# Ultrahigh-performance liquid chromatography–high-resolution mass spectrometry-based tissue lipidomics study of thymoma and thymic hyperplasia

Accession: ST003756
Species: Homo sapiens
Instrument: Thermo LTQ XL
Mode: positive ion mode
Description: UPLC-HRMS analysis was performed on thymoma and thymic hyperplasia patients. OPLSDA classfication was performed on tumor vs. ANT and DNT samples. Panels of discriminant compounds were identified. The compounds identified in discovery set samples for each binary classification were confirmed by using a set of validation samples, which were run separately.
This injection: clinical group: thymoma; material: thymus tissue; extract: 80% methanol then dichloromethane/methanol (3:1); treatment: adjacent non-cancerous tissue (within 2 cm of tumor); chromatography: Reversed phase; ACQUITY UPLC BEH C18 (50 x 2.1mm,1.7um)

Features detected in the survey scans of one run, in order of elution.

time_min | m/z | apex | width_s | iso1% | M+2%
17.13 | 143.154 | 6.2e3 | 11 | - | -
17.13 | 870.754 | 5.3e3 | 10 | - | -
17.13 | 516.423 | 4.2e3 | 12 | - | -
17.13 | 228.990 | 4.2e3 | 9 | - | -
17.13 | 709.514 | 4.1e3 | 8 | - | -
17.13 | 123.091 | 3.5e3 | 10 | - | -
17.13 | 464.372 | 3.4e3 | 7 | - | -
17.13 | 294.981 | 3.4e3 | 9 | - | -
17.14 | 324.216 | 6.3e4 | 11 | - | -
17.14 | 813.763 | 6.3e3 | 7 | - | -
17.14 | 893.753 | 5.5e3 | 6 | - | -
17.14 | 224.956 | 3.4e3 | 5 | - | -
17.16 | 115.122 | 1.1e4 | 8 | - | -
17.16 | 841.724 | 6.2e3 | 7 | 78 | -
17.16 | 113.070 | 5.8e3 | 12 | - | -
17.16 | 894.756 | 5.0e3 | 6 | - | -
17.16 | 338.340 | 3.9e3 | 9 | - | -
17.16 | 158.117 | 3.4e3 | 8 | - | -
17.16 | 815.710 | 3.3e3 | 4 | - | -
17.18 | 829.724 | 1.7e4 | 6 | 55 | -
17.18 | 158.964 | 5.8e3 | 11 | - | -
17.18 | 845.696 | 4.2e3 | 6 | - | -
17.18 | 126.054 | 3.9e3 | 8 | - | -
17.19 | 302.305 | 6.0e3 | 12 | - | -
17.19 | 187.126 | 3.4e3 | 9 | - | -
17.23 | 198.679 | 7.8e3 | 8 | - | -
17.24 | 103.540 | 5.2e4 | 9 | - | -
17.24 | 876.882 | 4.1e4 | 7 | 56 | 32
17.24 | 876.901 | 3.3e4 | 6 | - | -
17.24 | 876.700 | 2.9e4 | 8 | 42 | -
17.24 | 902.901 | 2.4e4 | 7 | 61 | 62
17.24 | 876.923 | 2.1e4 | 7 | 60 | -
17.24 | 902.916 | 2.1e4 | 6 | 36 | 54
17.24 | 902.731 | 2.1e4 | 7 | 77 | -
17.24 | 877.700 | 1.8e4 | 5 | - | -
17.24 | 902.705 | 1.6e4 | 7 | 66 | -
17.24 | 100.761 | 1.5e4 | 8 | - | -
17.24 | 876.634 | 1.3e4 | 6 | 86 | -
17.24 | 877.083 | 5.9e3 | 6 | - | -
17.26 | 881.753 | 6.8e4 | 9 | 71 | 21
17.26 | 877.842 | 4.7e4 | 6 | 41 | -
17.26 | 103.205 | 4.0e4 | 6 | - | -
17.26 | 897.727 | 2.9e4 | 7 | 68 | 23
17.26 | 903.770 | 2.9e4 | 10 | - | -
17.26 | 103.316 | 1.6e4 | 6 | - | -
17.26 | 903.918 | 1.2e4 | 5 | 84 | -
17.26 | 905.790 | 1.1e4 | 6 | - | -
17.26 | 226.209 | 8.0e3 | 8 | - | -
17.26 | 219.328 | 6.6e3 | 5 | - | -
17.26 | 222.419 | 4.7e3 | 5 | - | -
17.26 | 281.326 | 3.6e3 | 10 | - | -
17.27 | 877.778 | 7.1e4 | 5 | - | -
17.27 | 956.860 | 6.6e4 | 11 | 72 | 29
17.27 | 219.203 | 2.5e4 | 7 | 21 | -
17.27 | 283.741 | 2.4e4 | 9 | - | -
17.27 | 877.677 | 1.9e4 | 6 | - | -
17.27 | 198.670 | 1.7e4 | 5 | - | -
17.27 | 225.707 | 1.5e4 | 8 | - | -
17.27 | 219.454 | 1.4e4 | 6 | - | -
17.27 | 877.096 | 1.2e4 | 5 | - | -
17.27 | 876.539 | 1.1e4 | 5 | - | -
17.27 | 896.766 | 1.1e4 | 6 | 47 | -
17.27 | 794.674 | 1.1e4 | 13 | - | -
17.27 | 225.957 | 9.9e3 | 7 | - | -
17.27 | 603.499 | 7.6e3 | 8 | - | -
17.27 | 946.841 | 6.0e3 | 9 | - | -
17.27 | 920.822 | 5.9e3 | 11 | - | -
17.27 | 212.699 | 5.8e3 | 6 | - | -
17.27 | 196.863 | 5.7e3 | 8 | - | -
17.27 | 877.261 | 4.9e3 | 5 | - | -
17.27 | 151.096 | 4.6e3 | 22 | - | -
17.29 | 907.767 | 4.8e4 | 10 | 73 | 24
17.29 | 273.493 | 2.1e4 | 4 | - | -
17.29 | 852.815 | 2.0e4 | 5 | - | -
17.29 | 877.895 | 1.7e4 | 7 | - | -
17.29 | 198.673 | 1.5e4 | 8 | - | -
17.29 | 198.676 | 1.3e4 | 4 | - | -
17.29 | 905.882 | 9.9e3 | 9 | - | -
17.29 | 961.895 | 9.6e3 | 5 | - | -
17.29 | 196.702 | 6.5e3 | 7 | - | -
17.29 | 933.784 | 6.5e3 | 8 | - | -
17.29 | 603.451 | 5.1e3 | 7 | - | -
17.30 | 907.838 | 6.3e4 | 8 | 17 | -
17.30 | 855.740 | 2.0e4 | 9 | 53 | -
17.30 | 876.709 | 1.9e4 | 8 | 65 | -
17.30 | 923.742 | 1.6e4 | 10 | 56 | -
17.30 | 198.670 | 1.0e4 | 6 | - | -
17.30 | 928.861 | 9.9e3 | 5 | - | -
17.30 | 934.851 | 7.0e3 | 7 | - | -
17.30 | 871.715 | 5.6e3 | 10 | - | -
17.30 | 315.337 | 4.8e3 | 6 | - | -
17.30 | 603.463 | 4.6e3 | 8 | - | -
17.30 | 578.489 | 3.5e3 | 6 | - | -
17.32 | 858.788 | 1.0e4 | 6 | 76 | -
17.32 | 502.290 | 7.7e3 | 7 | - | -
17.32 | 758.736 | 7.3e3 | 8 | - | -
17.33 | 784.751 | 2.5e4 | 8 | 44 | -
17.33 | 980.861 | 6.5e3 | 6 | - | -
17.36 | 196.787 | 1.4e4 | 7 | - | -
17.36 | 829.722 | 8.7e3 | 8 | - | -
17.36 | 198.668 | 6.2e3 | 9 | - | -
17.36 | 886.820 | 4.4e3 | 8 | - | -
17.38 | 982.876 | 7.1e3 | 9 | 49 | -
17.38 | 895.768 | 4.6e3 | 6 | - | -
17.38 | 942.844 | 4.1e3 | 13 | - | -
17.38 | 812.759 | 3.5e3 | 8 | - | -
17.40 | 860.806 | 6.3e3 | 9 | 85 | -
17.40 | 478.291 | 5.1e3 | 7 | - | -
17.40 | 808.773 | 4.0e3 | 10 | 75 | -
17.41 | 916.829 | 4.2e4 | 8 | 56 | -
17.41 | 944.859 | 1.7e4 | 9 | 64 | 20
17.43 | 869.754 | 4.4e3 | 8 | - | -
17.43 | 888.834 | 3.5e3 | 5 | - | -
17.45 | 857.754 | 2.4e4 | 7 | 50 | 15
17.45 | 834.789 | 7.3e3 | 12 | 62 | -
17.45 | 873.728 | 6.2e3 | 5 | 61 | -
17.45 | 909.863 | 5.6e3 | 7 | - | -
17.46 | 853.765 | 4.9e3 | 6 | - | -
17.46 | 116.081 | 3.6e3 | 9 | - | -
17.48 | 196.779 | 9.1e3 | 4 | - | -
17.51 | 103.429 | 3.0e4 | 7 | - | -
17.51 | 103.540 | 1.6e4 | 6 | - | -
17.51 | 935.801 | 6.6e3 | 7 | 55 | -
17.53 | 103.653 | 6.5e4 | 7 | - | -
17.53 | 103.764 | 3.6e4 | 7 | - | -
17.53 | 226.211 | 4.3e3 | 7 | - | -
17.53 | 988.921 | 3.3e3 | 8 | - | -
17.55 | 100.762 | 5.8e4 | 7 | - | -
17.55 | 909.784 | 3.6e4 | 8 | 52 | 15
17.55 | 905.867 | 1.5e4 | 8 | - | -
17.55 | 925.757 | 1.1e4 | 8 | 74 | -
17.55 | 906.815 | 8.7e3 | 4 | 61 | -
17.55 | 984.891 | 7.3e3 | 9 | 66 | -
17.55 | 876.778 | 4.9e3 | 12 | - | -
17.55 | 279.154 | 3.7e3 | 10 | - | -
17.56 | 883.769 | 1.8e4 | 7 | 54 | -
17.56 | 904.877 | 1.3e4 | 8 | 49 | -
17.56 | 909.854 | 1.0e4 | 5 | - | -
17.56 | 196.784 | 9.2e3 | 7 | - | -
17.56 | 906.795 | 5.7e3 | 6 | - | -
17.58 | 899.744 | 5.5e3 | 8 | 46 | -
17.60 | 812.781 | 7.7e3 | 10 | 62 | -
17.60 | 502.290 | 5.5e3 | 7 | - | -
17.60 | 888.835 | 3.5e3 | 11 | 59 | -
17.61 | 786.767 | 4.0e4 | 6 | 49 | 12
17.61 | 760.750 | 6.4e3 | 8 | 56 | -
17.63 | 862.819 | 6.0e3 | 10 | 72 | -
17.65 | 685.201 | 3.3e3 | 11 | - | -
17.67 | 116.143 | 6.8e4 | 32 | - | -
17.67 | 892.830 | 3.8e4 | 9 | 51 | -
17.67 | 920.860 | 2.3e4 | 9 | 56 | 12
17.67 | 919.848 | 1.5e4 | 9 | - | -
17.67 | 836.803 | 7.6e3 | 7 | 47 | -
17.68 | 947.879 | 8.5e3 | 11 | - | -
17.68 | 864.835 | 4.5e3 | 8 | 59 | -
17.68 | 916.868 | 3.4e3 | 4 | - | -
17.70 | 885.784 | 1.5e4 | 6 | 75 | 15
17.70 | 901.758 | 4.4e3 | 6 | 61 | -
17.72 | 141.113 | 1.1e4 | 19 | - | -
17.75 | 806.793 | 3.8e3 | 7 | - | -
17.77 | 103.653 | 5.3e3 | 5 | - | -
17.79 | 960.892 | 6.0e4 | 6 | 60 | 22
17.79 | 986.907 | 1.2e4 | 7 | 62 | -
17.80 | 100.762 | 2.5e4 | 6 | - | -
17.80 | 103.877 | 1.4e4 | 5 | - | -
17.80 | 100.874 | 1.2e4 | 5 | - | -
17.80 | 937.885 | 5.2e3 | 6 | - | -
17.80 | 103.988 | 4.4e3 | 5 | - | -
17.80 | 198.677 | 4.2e3 | 8 | - | -
17.80 | 927.772 | 4.1e3 | 4 | - | -
17.82 | 911.799 | 9.7e3 | 5 | 52 | -
17.84 | 279.165 | 3.4e3 | 19 | - | -
17.87 | 814.797 | 7.2e3 | 5 | 68 | -
17.91 | 167.154 | 3.3e3 | 31 | - | -
